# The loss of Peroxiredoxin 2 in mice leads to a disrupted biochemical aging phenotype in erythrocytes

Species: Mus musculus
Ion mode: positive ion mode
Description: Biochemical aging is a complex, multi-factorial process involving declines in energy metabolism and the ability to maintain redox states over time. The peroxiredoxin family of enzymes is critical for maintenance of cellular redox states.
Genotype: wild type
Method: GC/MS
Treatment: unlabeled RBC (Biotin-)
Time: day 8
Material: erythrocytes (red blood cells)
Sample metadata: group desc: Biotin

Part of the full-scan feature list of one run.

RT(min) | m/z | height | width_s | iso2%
5.02 | 144.3 | 1.2e5 | 1 | -
5.02 | 173.3 | 8.2e4 | 2 | -
5.03 | 170.0 | 8.2e4 | 3 | -
5.04 | 354.6 | 1.3e5 | 2 | -
5.04 | 59.1 | 1.2e5 | 4 | -
5.04 | 193.1 | 9.3e4 | 5 | -
5.04 | 280.8 | 1.1e5 | 2 | -
5.04 | 145.3 | 8.8e4 | 2 | -
5.04 | 190.2 | 6.2e4 | 6 | -
5.05 | 89.1 | 7.9e4 | 1 | -
5.06 | 206.2 | 7.4e4 | 2 | -
5.07 | 170.2 | 1.6e5 | 1 | -
5.07 | 97.1 | 1.1e5 | 1 | -
5.07 | 96.1 | 1.0e5 | 1 | -
5.07 | 141.3 | 7.9e4 | 1 | -
5.07 | 111.1 | 7.2e4 | 2 | -
5.08 | 56.2 | 1.4e5 | 4 | -
5.08 | 55.1 | 8.0e4 | 3 | -
5.08 | 70.1 | 7.9e4 | 3 | -
5.08 | 59.1 | 2.1e5 | 2 | -
5.08 | 157.2 | 2.0e5 | 1 | -
5.08 | 115.4 | 1.4e5 | 2 | -
5.08 | 187.3 | 1.1e5 | 1 | -
5.08 | 71.3 | 7.9e4 | 7 | -
5.08 | 155.3 | 6.1e4 | 1 | -
5.09 | 186.3 | 2.9e5 | 1 | -
5.09 | 57.1 | 1.1e5 | 2 | -
5.10 | 58.1 | 2.3e5 | 2 | -
5.10 | 85.1 | 1.3e5 | 2 | -
5.10 | 132.9 | 1.0e5 | 2 | -
5.10 | 78.1 | 6.5e4 | 2 | -
5.11 | 149.1 | 8.9e4 | 7 | -
5.11 | 145.8 | 7.3e4 | 3 | -
5.11 | 216.2 | 7.3e4 | 1 | -
5.11 | 95.7 | 7.1e4 | 4 | -
5.11 | 221.1 | 7.0e4 | 1 | -
5.11 | 84.2 | 6.7e4 | 3 | -
5.13 | 206.3 | 7.1e4 | 1 | -
5.13 | 148.1 | 1.4e5 | 4 | -
5.13 | 355.3 | 6.2e4 | 2 | -
